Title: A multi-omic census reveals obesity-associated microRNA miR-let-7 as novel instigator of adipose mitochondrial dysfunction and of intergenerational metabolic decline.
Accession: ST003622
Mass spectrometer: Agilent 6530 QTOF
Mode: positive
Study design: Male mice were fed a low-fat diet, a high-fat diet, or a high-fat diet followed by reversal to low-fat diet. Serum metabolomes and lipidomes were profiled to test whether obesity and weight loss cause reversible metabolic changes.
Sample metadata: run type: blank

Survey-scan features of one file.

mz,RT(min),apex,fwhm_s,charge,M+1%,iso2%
135.002,8.24,2.2e3,2,-,-,-
284.908,8.24,1.7e3,2,-,-,-
997.693,8.24,1.5e3,37,-,-,-
902.417,8.24,1.2e3,2,-,-,-
104.107,8.24,3.3e3,3,-,-,-
352.896,8.24,2.9e3,2,-,-,-
420.883,8.24,2.8e3,2,-,-,-
556.856,8.24,2.7e3,2,-,-,-
218.918,8.24,2.6e3,1,-,-,-
515.084,8.24,2.2e3,2,-,-,-
692.830,8.24,1.9e3,1,-,-,-
583.070,8.24,1.5e3,2,-,-,-
118.121,8.24,1.4e3,2,-,-,-
509.282,8.24,1.2e3,2,-,-,-
719.046,8.24,1.0e3,2,-,-,-
447.901,8.24,1.0e3,4,-,-,-
411.118,8.25,3.3e3,2,1,24,-
624.846,8.25,2.3e3,1,-,-,-
760.814,8.25,1.8e3,1,-,-,-
547.091,8.25,1.7e3,2,-,-,-
828.803,8.25,1.5e3,2,-,-,-
896.793,8.25,1.4e3,2,-,-,-
964.779,8.25,1.2e3,2,-,-,-
683.064,8.25,1.1e3,1,-,-,-
615.076,8.25,9.7e2,2,-,-,-
583.875,8.25,7.9e2,3,-,-,-
422.886,8.25,7.7e2,2,-,-,-
194.117,8.25,2.9e3,5,-,-,-
132.003,8.25,8.7e2,3,-,-,-
1008.813,8.26,1.3e3,3,-,-,-
998.693,8.26,9.3e2,9,-,-,-
609.279,8.26,1.7e3,2,-,-,-
990.782,8.26,1.1e3,8,-,-,-
940.822,8.26,1.1e3,3,-,-,-
607.263,8.26,7.8e2,3,-,-,-
922.797,8.27,1.6e3,4,-,-,-
106.952,8.27,1.1e3,7,-,-,-
718.843,8.27,1.0e3,1,-,-,-
487.363,8.27,7.7e2,2,-,-,-
355.155,8.27,3.1e3,2,-,-,-
378.900,8.27,2.1e3,7,-,-,-
786.823,8.27,1.2e3,7,-,-,-
854.813,8.27,1.2e3,7,-,-,-
491.133,8.27,1.0e3,3,-,-,-
629.097,8.28,3.5e3,3,1,26,-
697.084,8.28,2.6e3,4,1,28,-
446.888,8.28,2.5e3,7,-,-,-
765.070,8.28,2.2e3,3,1,29,20
582.862,8.28,2.1e3,7,-,-,-
650.852,8.28,1.5e3,8,-,-,-
431.917,8.28,1.4e3,3,-,-,-
423.139,8.28,1.2e3,2,-,-,-
363.928,8.28,1.2e3,6,-,-,-
969.036,8.28,1.0e3,4,-,-,-
833.057,8.28,1.8e3,3,1,29,-
901.047,8.28,1.7e3,2,1,36,-
311.129,8.28,1.1e3,3,-,-,-
691.307,8.28,1.1e3,3,-,-,-
509.098,8.28,1.1e3,3,-,-,-
1037.019,8.28,9.8e2,3,-,-,-
261.135,8.28,9.7e2,2,-,-,-
295.940,8.28,7.7e2,3,-,-,-
514.875,8.29,1.9e3,7,-,-,-
227.123,8.29,1.7e3,4,-,-,-
310.914,8.29,1.5e3,5,-,-,-
195.121,8.30,9.7e2,2,-,-,-
479.104,8.30,8.6e2,2,-,-,-
467.172,8.31,1.3e3,2,-,-,-
394.351,8.31,1.1e3,4,-,-,-
526.427,8.31,9.7e2,4,1,38,-
438.373,8.31,8.0e2,2,-,-,-
722.498,8.31,7.5e2,3,-,-,-
399.180,8.31,3.0e3,2,1,36,-
149.128,8.31,2.0e3,7,-,-,-
535.154,8.31,1.3e3,3,-,-,-
501.167,8.31,9.2e2,4,-,-,-
482.404,8.31,9.2e2,6,-,-,-
438.378,8.32,1.4e3,4,-,-,-
273.168,8.32,3.2e3,4,-,-,-
339.159,8.32,1.8e3,3,-,-,-
174.938,8.32,1.1e3,5,-,-,-
145.110,8.32,1.1e3,4,-,-,-
1013.668,8.32,9.7e2,11,1,68,-
177.113,8.32,9.1e2,3,-,-,-
171.070,8.32,8.6e2,1,-,-,-
350.324,8.32,7.5e2,5,-,-,-
421.221,8.33,3.4e3,2,-,-,-
507.139,8.33,3.0e3,3,1,23,-
336.311,8.33,2.2e3,2,-,-,-
643.112,8.33,1.8e3,2,-,-,-
443.207,8.33,1.7e3,2,-,-,-
178.122,8.33,1.4e3,5,-,-,-
711.100,8.33,1.3e3,2,-,-,-
416.269,8.33,1.1e3,2,-,-,-
251.185,8.33,9.5e2,4,-,-,-
106.086,8.33,9.5e2,7,-,-,-
459.281,8.33,8.8e2,5,-,-,-
847.075,8.33,8.5e2,2,-,-,-
150.116,8.33,7.5e2,5,-,-,-
434.196,8.33,2.3e3,2,1,28,-
